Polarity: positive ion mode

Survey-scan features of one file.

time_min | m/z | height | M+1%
2.91 | 246.973 | 1.9e2 | -
3.04 | 475.979 | 2.3e2 | 32
3.04 | 477.977 | 1.8e3 | 22
3.04 | 324.091 | 6.6e2 | 17
3.04 | 342.102 | 6.0e2 | 17
3.04 | 180.050 | 5.9e2 | -
3.04 | 162.040 | 3.9e2 | 11
3.04 | 481.973 | 2.9e2 | 21
3.04 | 132.048 | 2.0e2 | 9
3.04 | 398.022 | 1.9e2 | -
3.04 | 536.129 | 1.7e2 | -
3.05 | 395.014 | 2.5e2 | 27
3.07 | 802.123 | 3.6e2 | 27
3.14 | 188.068 | 5.9e2 | 14
3.14 | 205.095 | 3.5e2 | 17
3.26 | 184.985 | 1.8e2 | -
3.26 | 145.954 | 1.5e2 | -
3.31 | 550.037 | 8.0e2 | 19
3.31 | 548.033 | 2.6e2 | 29
3.32 | 252.106 | 9.2e2 | 15
3.32 | 414.158 | 8.6e2 | 24
3.32 | 202.123 | 6.2e2 | 19
3.32 | 234.097 | 2.9e2 | -
3.32 | 308.027 | 2.2e2 | -
3.32 | 470.080 | 1.5e2 | -
3.33 | 207.057 | 5.1e2 | -
3.33 | 369.110 | 3.0e2 | 22
3.34 | 504.986 | 7.2e2 | 24
3.34 | 130.064 | 5.3e2 | 15
3.42 | 249.085 | 3.6e2 | 13
3.63 | 115.963 | 3.7e2 | -
3.68 | 741.224 | 2.0e3 | 38
3.68 | 797.146 | 1.5e2 | 43
3.69 | 595.164 | 7.5e2 | 28
3.69 | 433.111 | 5.1e2 | 24
3.69 | 197.050 | 2.9e2 | -
3.73 | 491.993 | 2.0e2 | -
3.75 | 157.007 | 1.6e2 | -
3.82 | 330.028 | 6.4e2 | -
3.82 | 332.024 | 3.5e2 | -
3.86 | 399.117 | 1.2e3 | 26
3.86 | 534.995 | 1.0e3 | 24
3.86 | 237.066 | 8.5e2 | 17
3.86 | 538.990 | 1.9e2 | 29
3.86 | 334.016 | 1.8e2 | 25
3.86 | 160.073 | 9.8e2 | 15
3.86 | 319.141 | 3.9e2 | 30
3.86 | 532.999 | 1.9e2 | -
3.95 | 207.136 | 3.8e2 | 16
4.08 | 382.142 | 3.2e2 | -
4.10 | 172.095 | 3.8e2 | -
4.10 | 218.100 | 1.6e2 | -
4.14 | 193.046 | 8.5e2 | -
4.14 | 380.025 | 2.3e2 | -
4.14 | 231.974 | 2.1e2 | -
4.19 | 237.189 | 1.8e2 | -
4.19 | 235.628 | 4.6e2 | -
4.19 | 235.548 | 2.5e2 | -
4.20 | 595.162 | 1.8e3 | 31
4.21 | 379.050 | 4.3e2 | -
4.21 | 433.109 | 2.7e2 | -
4.21 | 381.046 | 1.8e2 | -
4.41 | 383.139 | 1.2e3 | 39
4.41 | 160.043 | 2.6e2 | -
4.41 | 206.080 | 2.3e2 | -
4.41 | 365.115 | 2.1e2 | -
4.41 | 233.089 | 1.7e2 | -
4.47 | 111.017 | 1.8e2 | -
4.49 | 207.137 | 2.2e2 | -
4.54 | 347.165 | 2.5e2 | -
4.54 | 676.114 | 2.0e2 | -
4.55 | 579.166 | 2.8e3 | 35
4.55 | 433.108 | 1.5e3 | 28
4.55 | 530.057 | 3.1e2 | 25
4.65 | 783.312 | 1.6e2 | -
4.71 | 346.997 | 3.7e2 | 18
4.74 | 355.116 | 1.9e2 | 28
4.76 | 117.960 | 1.7e2 | -
4.81 | 903.154 | 2.3e2 | 46
4.82 | 379.043 | 2.8e2 | -
4.83 | 737.083 | 4.4e3 | 35
4.83 | 207.046 | 2.2e3 | -
4.83 | 735.084 | 8.0e2 | -
4.83 | 703.146 | 6.6e2 | 35
4.83 | 319.024 | 3.5e2 | 17
4.83 | 1070.164 | 3.4e2 | 57
4.83 | 805.131 | 3.0e2 | 42
4.83 | 681.163 | 2.8e2 | 31
4.83 | 695.147 | 1.8e2 | -
4.83 | 603.064 | 1.8e2 | -
4.83 | 621.071 | 1.7e2 | 30
4.83 | 698.191 | 1.5e2 | -
4.84 | 1077.166 | 2.2e3 | 47
4.84 | 340.073 | 1.2e3 | -
4.84 | 208.068 | 1.1e3 | 23
4.84 | 647.123 | 1.1e3 | 39
4.84 | 225.072 | 9.2e2 | -
4.84 | 1417.249 | 7.1e2 | 59
4.84 | 207.485 | 6.7e2 | -
4.84 | 341.081 | 6.7e2 | 18
4.84 | 1075.166 | 6.6e2 | 65
4.84 | 323.072 | 5.4e2 | -
4.84 | 339.068 | 5.4e2 | -
4.84 | 207.981 | 4.9e2 | -
4.84 | 175.036 | 4.7e2 | 17
4.84 | 207.409 | 4.1e2 | -
4.84 | 208.393 | 3.2e2 | -
4.84 | 396.035 | 3.2e2 | -
4.84 | 207.803 | 2.4e2 | -
4.84 | 373.075 | 2.1e2 | -
4.84 | 325.056 | 2.0e2 | -
4.84 | 771.101 | 1.8e2 | 52
4.84 | 679.150 | 1.7e2 | 50
4.84 | 1074.159 | 1.6e2 | -
4.84 | 356.068 | 1.6e2 | -
4.84 | 226.080 | 1.5e2 | -
4.85 | 394.040 | 7.3e2 | -
4.85 | 438.030 | 4.8e2 | 22
4.85 | 748.096 | 1.7e2 | -
4.85 | 353.014 | 4.4e2 | -
4.85 | 395.032 | 2.6e2 | -
4.85 | 355.014 | 2.0e2 | -
4.87 | 231.975 | 3.4e2 | -
4.87 | 233.971 | 1.5e2 | -
4.90 | 182.189 | 3.2e2 | 18
4.91 | 737.083 | 5.8e3 | 35
4.91 | 207.051 | 2.0e3 | -
4.91 | 397.000 | 1.6e3 | 23
4.91 | 735.084 | 1.1e3 | 46
4.91 | 730.083 | 7.3e2 | 48
4.91 | 363.065 | 6.7e2 | 17
4.91 | 358.109 | 5.2e2 | 20
4.91 | 379.040 | 4.5e2 | 16
4.91 | 703.148 | 3.6e2 | 39
4.91 | 734.079 | 3.4e2 | -
4.91 | 395.006 | 3.4e2 | -
4.91 | 531.025 | 3.2e2 | 22
4.91 | 207.411 | 2.0e2 | -
4.91 | 743.082 | 1.7e2 | 23
4.91 | 769.077 | 1.6e2 | -
4.91 | 860.990 | 1.5e2 | -
4.92 | 435.021 | 2.2e2 | -
4.92 | 400.999 | 1.7e2 | -
4.93 | 690.195 | 4.1e2 | 36
4.94 | 350.111 | 1.4e3 | 25
4.94 | 160.041 | 4.0e2 | -
4.94 | 574.033 | 2.1e2 | -
4.95 | 178.034 | 3.4e2 | 10
4.95 | 114.037 | 2.8e2 | -
5.00 | 573.269 | 1.5e2 | -
5.23 | 520.026 | 3.9e2 | 16
5.23 | 222.097 | 1.5e2 | -
5.37 | 575.174 | 3.9e2 | 33
5.67 | 603.279 | 1.8e2 | 42
5.68 | 665.282 | 2.2e2 | 40
5.93 | 635.272 | 1.6e2 | 39
5.96 | 534.041 | 9.6e2 | 23
5.96 | 236.111 | 6.7e2 | 16
5.96 | 454.083 | 3.6e2 | 20
5.96 | 398.163 | 3.2e2 | -
5.96 | 218.102 | 2.1e2 | -
5.96 | 292.031 | 1.7e2 | -
5.97 | 355.115 | 2.3e2 | 30
5.98 | 325.105 | 2.6e2 | -
6.09 | 543.206 | 1.6e2 | -
6.16 | 184.985 | 1.6e2 | -
6.24 | 342.264 | 2.2e2 | 18
6.32 | 397.041 | 4.3e2 | 24
6.32 | 543.203 | 2.8e2 | -
6.32 | 599.127 | 1.9e2 | 32
6.33 | 525.194 | 2.8e2 | -
6.43 | 143.959 | 2.2e2 | -
6.48 | 117.961 | 1.9e2 | 12
6.57 | 397.041 | 1.7e2 | 16
7.09 | 163.038 | 3.7e2 | 13
7.47 | 220.168 | 3.6e2 | -
7.47 | 277.238 | 2.2e2 | -
7.48 | 221.175 | 2.0e2 | -
7.77 | 138.979 | 1.5e2 | -
8.02 | 521.116 | 2.1e2 | -
8.19 | 477.227 | 2.0e3 | 34
8.31 | 234.098 | 1.7e2 | 15
8.58 | 220.169 | 2.0e2 | -
8.79 | 184.985 | 1.6e2 | -
9.01 | 288.288 | 2.1e2 | 21
9.72 | 209.189 | 2.1e2 | -
10.72 | 100.507 | 5.2e2 | -
10.95 | 456.675 | 1.7e2 | 66
11.07 | 672.308 | 1.6e2 | 69
11.81 | 112.015 | 2.4e2 | -
11.94 | 613.412 | 2.1e2 | -
12.17 | 657.222 | 3.5e2 | 56
12.17 | 675.228 | 2.1e2 | -
12.19 | 673.230 | 2.3e2 | -
12.34 | 111.017 | 5.3e2 | -
12.37 | 673.243 | 2.0e2 | -
12.63 | 149.023 | 2.2e2 | -
12.66 | 529.351 | 2.0e2 | -
12.69 | 112.015 | 2.3e2 | -
12.74 | 613.412 | 2.5e2 | 45
12.78 | 409.271 | 1.5e2 | -
12.89 | 529.357 | 1.8e2 | -
13.19 | 353.266 | 2.5e2 | 27
13.26 | 656.282 | 2.7e2 | -
13.26 | 637.267 | 1.5e2 | -
13.28 | 655.277 | 3.7e2 | -
13.36 | 657.291 | 4.5e2 | -
13.42 | 658.295 | 1.9e2 | -
13.43 | 627.430 | 2.3e2 | -
13.44 | 449.213 | 1.8e2 | 50
13.45 | 689.284 | 1.8e2 | -
13.46 | 448.212 | 3.0e2 | 53
13.46 | 673.286 | 2.2e2 | -
13.46 | 613.413 | 2.0e2 | 51
13.46 | 671.278 | 1.6e2 | 69
13.49 | 541.389 | 2.2e2 | 41
13.50 | 638.274 | 1.7e2 | -
13.50 | 559.399 | 1.6e2 | -
13.51 | 671.272 | 1.5e2 | -
13.52 | 639.281 | 7.4e2 | 44
13.53 | 470.208 | 2.3e2 | 52
13.56 | 375.166 | 2.2e2 | 47
13.57 | 513.356 | 7.8e2 | 39
13.57 | 715.405 | 4.2e2 | 42
13.57 | 469.278 | 2.7e2 | -
13.58 | 861.500 | 3.6e2 | -
13.59 | 531.368 | 3.8e2 | 36
13.61 | 607.257 | 3.1e2 | 40
13.62 | 862.505 | 1.9e2 | -
13.63 | 645.437 | 1.8e2 | 54
13.65 | 856.544 | 2.0e2 | 72
13.66 | 693.420 | 1.5e2 | -
13.95 | 671.296 | 1.9e2 | -
13.99 | 759.442 | 1.7e2 | -
14.02 | 279.230 | 2.5e2 | -
14.07 | 833.446 | 1.8e2 | 58
14.08 | 812.519 | 4.7e2 | -
14.09 | 817.472 | 7.0e2 | 43
14.09 | 605.369 | 1.9e2 | 47
14.11 | 813.522 | 2.4e2 | -
14.11 | 461.325 | 1.9e2 | -
14.14 | 780.548 | 1.5e2 | -
14.15 | 778.540 | 7.6e2 | -
14.15 | 598.407 | 1.9e2 | -
14.15 | 627.461 | 1.5e2 | -
14.16 | 761.484 | 2.0e2 | -
14.16 | 317.210 | 1.5e2 | -
14.16 | 633.416 | 6.8e2 | 51
14.16 | 615.409 | 6.6e2 | -
14.16 | 743.478 | 2.2e2 | -
14.17 | 583.418 | 3.6e2 | 44
14.17 | 597.406 | 2.3e2 | -
14.17 | 672.425 | 1.6e2 | -
14.18 | 600.416 | 3.0e3 | 48
14.18 | 599.415 | 1.4e3 | -
14.18 | 617.421 | 7.6e2 | 38
14.18 | 616.414 | 6.5e2 | -
14.18 | 802.484 | 2.6e2 | -
14.19 | 501.357 | 3.1e2 | 35
14.19 | 582.413 | 2.1e2 | -
14.19 | 469.280 | 2.1e2 | -
14.20 | 418.202 | 1.6e2 | 50
14.21 | 801.480 | 5.4e2 | -
14.21 | 645.407 | 1.6e2 | -
14.22 | 796.523 | 3.2e2 | 52
14.22 | 383.257 | 2.1e2 | -
14.23 | 779.543 | 3.9e2 | -
14.23 | 573.395 | 1.9e2 | -
14.23 | 631.402 | 1.5e2 | -
14.27 | 487.343 | 1.7e2 | 43
14.29 | 673.442 | 1.6e2 | -
14.29 | 655.450 | 1.5e2 | 44
14.30 | 884.576 | 1.7e2 | 55
14.38 | 655.278 | 8.1e2 | 42
14.38 | 653.264 | 3.6e2 | -
14.38 | 889.532 | 2.9e2 | -
14.46 | 654.269 | 2.2e2 | -
14.51 | 637.268 | 1.8e2 | -
14.52 | 800.471 | 3.1e2 | -
14.52 | 581.419 | 1.7e2 | -
14.54 | 794.507 | 2.4e2 | 49
14.54 | 815.445 | 1.5e2 | 53
14.55 | 799.465 | 5.8e2 | -
14.55 | 599.423 | 5.3e2 | -
14.55 | 597.417 | 4.1e2 | 47
14.60 | 601.424 | 1.6e2 | -
14.64 | 617.422 | 3.2e2 | 44
14.67 | 222.184 | 2.2e2 | -
14.68 | 263.739 | 7.4e2 | 27
14.68 | 264.079 | 5.4e2 | 47
14.69 | 262.227 | 2.5e3 | -
14.69 | 263.251 | 2.1e3 | -
14.69 | 262.725 | 1.3e3 | -
14.69 | 262.950 | 7.4e2 | -
14.69 | 743.440 | 7.3e2 | 44
14.69 | 263.082 | 6.3e2 | -
14.69 | 541.389 | 5.6e2 | 38
14.69 | 264.263 | 5.0e2 | -
14.69 | 292.230 | 2.0e2 | -
14.69 | 262.844 | 1.9e2 | -
14.70 | 559.399 | 3.1e2 | 40
14.70 | 310.239 | 1.6e2 | -
14.71 | 738.486 | 1.7e2 | -
14.71 | 220.165 | 1.0e3 | -
14.71 | 221.174 | 4.7e2 | -
14.71 | 277.242 | 3.3e2 | -
14.71 | 759.432 | 2.0e2 | -
14.72 | 262.637 | 8.1e2 | -
14.72 | 263.629 | 4.2e2 | -
14.72 | 263.416 | 3.6e2 | -
14.72 | 264.197 | 1.7e2 | -
14.74 | 799.462 | 6.8e2 | 46
14.74 | 261.244 | 4.5e2 | -
14.76 | 794.509 | 2.3e2 | -
14.76 | 571.473 | 1.6e2 | -
14.76 | 278.250 | 1.5e2 | -
14.87 | 581.421 | 6.4e2 | 40
14.87 | 282.278 | 6.0e2 | 25
14.88 | 783.470 | 1.0e3 | 46
14.88 | 778.537 | 4.3e2 | -
14.93 | 609.274 | 1.6e2 | -
14.94 | 845.506 | 2.3e2 | 50
14.94 | 627.469 | 2.0e2 | 31
14.96 | 677.198 | 2.2e2 | 50
14.98 | 621.223 | 1.3e4 | -
14.98 | 659.239 | 2.0e2 | -
14.99 | 703.268 | 4.3e2 | -
14.99 | 677.206 | 1.8e2 | -
15.00 | 620.870 | 3.9e2 | -
15.00 | 1263.525 | 3.5e2 | 81
15.00 | 651.254 | 1.9e2 | -
15.01 | 621.995 | 7.8e3 | -
15.01 | 623.281 | 7.3e3 | -
15.01 | 621.861 | 7.1e3 | -
15.01 | 622.862 | 7.1e3 | 10
15.01 | 624.069 | 3.4e3 | 65
15.01 | 620.263 | 3.1e3 | -
15.01 | 623.562 | 2.5e3 | -
15.01 | 624.275 | 2.0e3 | 37
15.01 | 653.265 | 1.5e3 | 49
15.01 | 637.271 | 1.2e3 | 39
15.01 | 671.276 | 1.0e3 | 37
15.01 | 687.272 | 8.8e2 | 42
15.01 | 655.281 | 8.1e2 | 38
15.01 | 624.779 | 5.4e2 | 47
15.01 | 620.990 | 4.8e2 | -
15.01 | 694.294 | 2.7e2 | -
15.01 | 652.261 | 2.4e2 | -
15.01 | 619.259 | 2.1e2 | -
15.01 | 798.529 | 1.8e2 | -
15.01 | 686.262 | 1.7e2 | -
15.01 | 771.506 | 1.6e2 | -
15.02 | 669.261 | 1.3e3 | 49
15.02 | 1257.536 | 5.0e2 | 81
15.02 | 704.271 | 2.1e2 | 66
15.02 | 708.272 | 1.8e2 | 56
15.02 | 651.250 | 1.7e2 | -
15.02 | 699.273 | 1.7e2 | 42
15.02 | 819.466 | 1.5e2 | -
15.02 | 726.281 | 1.5e2 | -
15.03 | 622.255 | 1.3e4 | -
15.03 | 1241.534 | 1.1e4 | 73
15.03 | 761.489 | 2.5e2 | -
15.03 | 645.408 | 2.0e2 | 40
15.03 | 627.478 | 1.8e2 | -
15.03 | 719.263 | 1.8e2 | 47
15.04 | 599.427 | 5.9e2 | -
15.04 | 743.478 | 5.3e2 | 48
15.04 | 986.611 | 4.7e2 | 54
15.04 | 689.285 | 3.5e2 | -
15.04 | 1240.534 | 3.3e2 | -
15.04 | 1007.541 | 2.1e2 | 60
15.04 | 801.477 | 2.0e3 | 48
15.04 | 991.565 | 8.7e2 | 55
15.04 | 501.357 | 6.9e2 | 37
15.04 | 636.264 | 4.6e2 | -
15.04 | 685.259 | 2.9e2 | -
15.04 | 615.415 | 2.9e2 | -
15.04 | 798.520 | 2.6e2 | -
15.04 | 529.389 | 2.3e2 | -
15.04 | 1399.766 | 1.8e2 | 88
15.05 | 817.455 | 5.6e2 | 46
15.05 | 635.258 | 4.1e2 | -
15.06 | 663.417 | 1.6e2 | 39
15.06 | 622.543 | 1.6e2 | -
15.06 | 822.538 | 1.6e2 | 56
15.08 | 796.525 | 1.4e3 | 46
15.08 | 811.533 | 1.7e2 | 59
15.11 | 611.469 | 7.0e2 | 43
15.11 | 975.571 | 5.4e2 | 55
15.11 | 597.419 | 2.2e2 | -
15.12 | 799.465 | 9.1e2 | 49
15.12 | 794.518 | 6.3e2 | 47
15.12 | 643.260 | 5.2e2 | 39
15.13 | 745.491 | 9.8e2 | 47
15.13 | 313.273 | 2.4e2 | 22
15.13 | 401.201 | 1.7e2 | 54
15.14 | 583.434 | 2.5e3 | 43
15.14 | 727.483 | 3.1e2 | 55
15.14 | 808.548 | 2.8e2 | 55
